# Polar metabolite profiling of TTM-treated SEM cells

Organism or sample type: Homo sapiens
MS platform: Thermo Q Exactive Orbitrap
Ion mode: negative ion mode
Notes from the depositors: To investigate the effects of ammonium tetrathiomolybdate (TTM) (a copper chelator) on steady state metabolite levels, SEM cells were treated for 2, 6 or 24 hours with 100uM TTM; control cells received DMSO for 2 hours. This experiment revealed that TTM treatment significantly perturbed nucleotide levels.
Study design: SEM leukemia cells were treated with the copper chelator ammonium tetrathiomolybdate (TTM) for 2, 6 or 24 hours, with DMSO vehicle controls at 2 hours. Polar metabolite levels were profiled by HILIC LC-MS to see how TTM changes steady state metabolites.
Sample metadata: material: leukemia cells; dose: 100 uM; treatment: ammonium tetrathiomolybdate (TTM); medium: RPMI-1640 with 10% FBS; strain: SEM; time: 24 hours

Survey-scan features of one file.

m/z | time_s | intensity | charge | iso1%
258.976 | 284 | 6.6e6 | - | -
214.986 | 284 | 5.0e6 | - | -
87.995 | 284 | 4.7e6 | - | -
88.106 | 284 | 3.6e6 | - | -
394.986 | 285 | 1.9e7 | - | -
306.966 | 285 | 6.1e6 | - | -
791.015 | 286 | 6.1e6 | - | -
154.003 | 286 | 3.8e6 | - | -
394.964 | 289 | 4.1e9 | 1 | 16
790.940 | 289 | 8.4e8 | 1 | 34
87.885 | 289 | 3.2e7 | - | -
87.883 | 289 | 1.9e7 | - | -
321.985 | 289 | 8.5e6 | - | -
98.743 | 289 | 7.2e6 | - | -
153.996 | 290 | 4.9e8 | 1 | 7
87.996 | 290 | 9.1e6 | - | -
154.996 | 290 | 4.5e6 | - | -
306.985 | 291 | 7.8e8 | 1 | 13
276.987 | 291 | 4.3e7 | - | -
260.992 | 291 | 4.0e7 | - | -
139.989 | 291 | 3.1e7 | - | -
394.923 | 291 | 5.8e6 | - | -
153.992 | 292 | 1.2e7 | - | -
200.013 | 293 | 3.6e6 | - | -
301.010 | 294 | 1.1e7 | - | -
277.975 | 294 | 1.0e7 | - | -
394.999 | 294 | 9.7e6 | - | -
257.999 | 294 | 9.5e6 | - | -
277.995 | 294 | 7.7e6 | - | -
226.009 | 294 | 4.4e6 | - | -
395.995 | 294 | 3.8e6 | - | -
228.996 | 297 | 3.7e6 | - | -
153.992 | 298 | 9.3e6 | - | -
234.984 | 298 | 5.6e6 | - | -
758.968 | 300 | 2.4e7 | - | -
269.038 | 301 | 3.1e7 | 1 | 16
305.051 | 301 | 1.4e7 | 1 | 15
198.014 | 301 | 6.6e6 | - | -
319.003 | 301 | 6.2e6 | - | -
181.991 | 301 | 5.7e6 | - | -
362.992 | 302 | 7.1e7 | 1 | 16
275.012 | 302 | 6.4e7 | 1 | 13
228.012 | 302 | 5.6e7 | 1 | 14
272.002 | 302 | 2.7e7 | 1 | 17
184.961 | 302 | 1.0e7 | - | -
171.077 | 302 | 4.0e6 | - | -
759.971 | 303 | 8.8e6 | 1 | 69
245.015 | 303 | 5.9e6 | - | -
147.030 | 307 | 8.4e6 | - | -
89.024 | 309 | 1.4e7 | - | -
94.980 | 309 | 7.9e6 | - | -
178.992 | 310 | 3.9e6 | - | -
137.104 | 312 | 5.2e6 | - | -
394.986 | 316 | 1.3e7 | - | -
94.980 | 316 | 7.8e6 | - | -
171.004 | 316 | 3.9e6 | - | -
89.024 | 317 | 1.7e7 | - | -
395.007 | 317 | 3.6e6 | - | -
122.991 | 321 | 2.1e7 | - | -
139.989 | 321 | 9.5e6 | 1 | 15
153.992 | 325 | 4.1e6 | - | -
89.024 | 331 | 1.2e7 | - | -
122.991 | 332 | 1.6e7 | - | -
110.991 | 335 | 1.5e7 | - | -
130.087 | 336 | 5.5e6 | - | -
94.980 | 339 | 4.9e6 | - | -
172.025 | 339 | 4.9e6 | - | -
89.024 | 347 | 6.3e6 | - | -
110.991 | 348 | 8.1e6 | - | -
822.911 | 351 | 4.1e6 | 1 | 29
426.936 | 352 | 8.5e7 | 1 | 16
338.957 | 352 | 4.5e6 | - | -
94.980 | 352 | 3.7e6 | - | -
98.743 | 366 | 4.3e6 | - | -
138.019 | 367 | 8.3e6 | - | -
110.991 | 369 | 1.1e7 | - | -
138.019 | 381 | 6.1e6 | - | -
335.043 | 386 | 7.0e6 | 1 | 9
812.921 | 388 | 4.2e6 | - | -
163.024 | 391 | 1.1e7 | 1 | 6
287.040 | 391 | 4.4e6 | 1 | 17
364.990 | 394 | 1.8e8 | 1 | 16
173.009 | 394 | 8.5e7 | 1 | 7
128.035 | 394 | 2.5e7 | 1 | 6
263.040 | 394 | 2.0e7 | 1 | 11
75.009 | 394 | 9.1e6 | - | -
321.000 | 394 | 5.4e6 | - | -
363.996 | 394 | 4.8e6 | - | -
435.058 | 394 | 3.7e6 | 1 | 17
301.056 | 394 | 3.5e6 | 1 | 14
305.051 | 396 | 6.7e6 | 1 | 12
111.008 | 396 | 6.5e6 | 1 | 9
291.052 | 396 | 5.9e6 | 1 | 12
317.051 | 396 | 4.9e6 | 1 | 12
201.040 | 396 | 4.8e6 | 1 | 9
147.030 | 396 | 4.0e6 | - | -
89.024 | 397 | 4.4e7 | - | -
273.999 | 397 | 1.0e7 | 1 | 12
321.063 | 397 | 4.0e6 | 1 | 10
335.061 | 398 | 6.2e7 | 1 | 13
